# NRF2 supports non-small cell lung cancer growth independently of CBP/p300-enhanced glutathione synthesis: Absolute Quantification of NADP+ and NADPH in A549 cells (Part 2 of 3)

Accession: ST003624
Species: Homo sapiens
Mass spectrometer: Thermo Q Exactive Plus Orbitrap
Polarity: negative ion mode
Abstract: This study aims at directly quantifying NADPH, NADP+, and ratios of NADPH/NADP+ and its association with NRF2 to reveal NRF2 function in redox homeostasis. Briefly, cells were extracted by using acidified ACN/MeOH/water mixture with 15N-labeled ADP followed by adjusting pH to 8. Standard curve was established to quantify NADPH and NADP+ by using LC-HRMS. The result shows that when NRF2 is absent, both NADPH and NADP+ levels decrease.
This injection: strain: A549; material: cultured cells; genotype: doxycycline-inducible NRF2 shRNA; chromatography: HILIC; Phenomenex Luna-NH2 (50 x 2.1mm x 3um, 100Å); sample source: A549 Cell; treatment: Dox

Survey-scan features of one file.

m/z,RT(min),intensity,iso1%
307.997,3.03,2.8e5,-
130.051,3.03,2.7e5,-
234.976,3.03,2.0e5,-
192.018,3.03,1.8e5,-
390.000,3.03,1.2e5,-
289.986,3.03,7.5e4,-
613.141,3.04,2.0e5,28
210.932,3.04,1.6e5,-
214.969,3.04,9.2e4,-
243.062,3.04,7.8e4,-
247.976,3.04,7.6e4,-
71.014,3.04,3.7e5,-
231.062,3.04,1.9e5,-
158.046,3.04,9.2e4,-
185.057,3.05,1.1e6,8
117.020,3.05,8.3e5,-
115.004,3.05,7.0e5,-
114.056,3.05,1.4e5,-
261.073,3.05,1.4e5,-
188.057,3.06,1.4e6,6
161.046,3.06,6.1e5,-
73.030,3.06,6.1e5,-
88.041,3.06,3.9e5,-
130.051,3.07,1.5e6,-
218.067,3.07,4.5e5,9
155.002,3.07,3.4e5,-
278.026,3.07,9.3e4,-
94.981,3.08,1.1e6,-
96.960,3.08,3.4e5,-
76.970,3.08,3.4e5,-
114.020,3.08,2.6e5,-
272.009,3.08,2.3e5,-
256.044,3.08,2.0e5,-
156.031,3.08,1.6e5,-
196.023,3.08,1.1e5,-
191.056,3.08,9.0e4,-
354.012,3.08,7.4e4,-
425.984,3.08,6.2e4,-
203.056,3.08,6.1e4,-
175.038,3.08,2.3e5,-
351.518,3.08,1.5e5,-
67.345,3.08,9.5e4,-
710.060,3.08,7.1e4,-
205.072,3.08,6.4e4,-
215.093,3.08,6.2e4,-
147.030,3.09,1.2e6,-
628.057,3.09,5.8e5,20
300.049,3.09,4.5e5,11
167.002,3.09,2.5e5,-
704.043,3.09,7.9e4,-
84.952,3.09,4.1e5,-
302.534,3.09,1.8e5,-
187.061,3.09,9.9e4,-
189.077,3.09,8.3e4,-
142.021,3.10,1.9e6,-
171.042,3.10,5.3e5,7
177.040,3.10,1.4e5,-
131.035,3.10,8.9e5,-
100.041,3.10,5.9e5,6
173.082,3.10,1.0e5,-
145.051,3.11,3.8e5,12
175.061,3.11,3.1e5,10
73.030,3.11,1.4e6,-
89.025,3.11,1.2e6,-
141.023,3.12,2.8e5,-
101.025,3.12,2.1e5,-
159.067,3.13,2.9e5,10
61.021,3.13,6.9e4,-
185.046,3.13,6.3e4,-
73.030,3.13,1.5e6,3
145.015,3.13,7.0e5,-
76.970,3.13,2.9e5,-
215.018,3.13,1.6e5,-
99.009,3.13,1.6e5,-
312.986,3.13,8.2e4,-
89.025,3.14,1.5e6,4
72.993,3.14,7.3e5,-
230.982,3.14,1.8e5,-
241.012,3.14,1.3e5,-
663.017,3.14,1.0e5,21
306.980,3.14,7.4e4,-
236.999,3.14,7.4e4,-
154.997,3.14,7.0e4,-
587.031,3.14,5.4e5,17
236.988,3.14,1.6e5,-
384.957,3.14,1.5e5,18
62.786,3.14,1.1e5,-
669.034,3.14,7.5e4,-
275.089,3.14,7.0e4,-
101.025,3.15,7.8e5,-
338.067,3.15,1.1e5,-
445.256,3.15,9.6e4,-
112.041,3.15,6.7e5,-
187.098,3.15,3.1e5,12
175.037,3.15,1.2e5,-
289.102,3.15,9.8e4,-
333.092,3.15,7.9e4,-
159.030,3.15,7.8e4,-
142.021,3.16,1.8e6,-
76.970,3.16,3.2e5,-
78.959,3.16,2.3e5,-
354.062,3.16,1.4e5,-
171.030,3.16,7.1e4,-
132.031,3.16,7.1e4,-
82.954,3.16,1.1e6,-
190.018,3.16,4.0e5,9
132.982,3.16,4.0e5,-
65.015,3.16,2.5e5,-
273.038,3.16,8.3e4,-
157.014,3.16,7.8e4,-
197.057,3.16,6.8e4,-
68.051,3.17,1.6e5,-
172.081,3.17,6.7e4,-
201.113,3.17,6.3e4,-
215.129,3.17,6.2e4,-
169.051,3.17,6.1e4,-
155.947,3.17,1.5e6,-
259.023,3.17,9.3e5,6
171.007,3.17,2.4e5,-
157.051,3.17,1.3e5,-
341.026,3.17,8.0e4,-
141.027,3.17,7.5e4,-
85.030,3.18,1.0e6,-
87.045,3.18,6.5e5,4
103.004,3.18,2.7e5,-
99.046,3.18,2.2e5,-
307.113,3.19,8.8e5,15
351.102,3.19,1.3e5,-
229.135,3.19,2.9e5,26
172.026,3.20,9.5e5,7
274.130,3.20,3.7e5,14
309.171,3.20,7.9e4,-
212.130,3.20,1.5e5,-
85.030,3.21,9.5e5,5
143.035,3.21,1.7e5,-
155.947,3.21,1.6e6,-
61.021,3.21,7.4e4,-
221.009,3.21,6.2e4,-
82.954,3.22,1.2e6,-
76.970,3.22,3.6e5,-
65.015,3.22,2.1e5,-
256.119,3.22,1.2e5,-
197.007,3.22,7.0e4,-
276.932,3.22,1.8e5,-
254.950,3.22,1.3e5,-
200.946,3.22,1.0e5,-
152.918,3.22,7.9e4,-
98.956,3.23,2.1e5,-
178.963,3.23,1.4e5,-
194.928,3.23,1.2e5,-
79.958,3.23,1.2e5,-
118.942,3.23,1.1e5,-
310.957,3.23,1.1e5,-
282.949,3.23,6.2e4,-
233.978,3.25,2.6e5,-
234.929,3.25,6.1e4,-
305.069,3.25,1.6e6,22
155.947,3.25,1.6e6,-
175.043,3.25,1.6e6,7
611.146,3.25,1.5e6,24
633.128,3.25,3.0e5,25
272.089,3.25,2.0e5,12
324.043,3.25,1.1e5,22
214.915,3.25,9.9e4,-
304.061,3.25,9.8e4,-
172.966,3.25,8.3e4,-
655.111,3.25,7.9e4,31
338.049,3.25,7.8e4,-
316.060,3.25,7.5e4,-
165.020,3.26,7.1e5,-
171.067,3.26,1.8e5,-
306.067,3.26,9.1e4,34
94.981,3.26,1.1e6,-
155.947,3.28,1.6e6,-
165.020,3.28,1.1e6,-
96.970,3.28,4.0e5,-
121.030,3.28,3.5e5,-
323.029,3.28,7.4e4,-
293.945,3.28,6.2e4,-
292.892,3.29,5.7e5,-
233.924,3.29,5.7e5,-
310.902,3.29,3.0e5,21
336.899,3.29,8.7e4,-
142.021,3.30,1.8e6,-
96.970,3.30,1.5e6,-
156.944,3.30,1.2e6,-
370.869,3.30,1.4e5,-
174.955,3.30,7.8e5,-
84.952,3.30,3.9e5,-
76.970,3.30,3.3e5,-
156.952,3.30,2.3e5,-
293.892,3.30,1.1e5,-
141.012,3.31,3.0e5,-
172.952,3.31,9.1e4,-
292.946,3.31,4.1e5,-
234.922,3.31,3.6e5,-
294.889,3.31,8.6e4,-
258.922,3.31,8.3e4,-
116.929,3.34,2.1e5,-
440.948,3.34,9.5e4,-
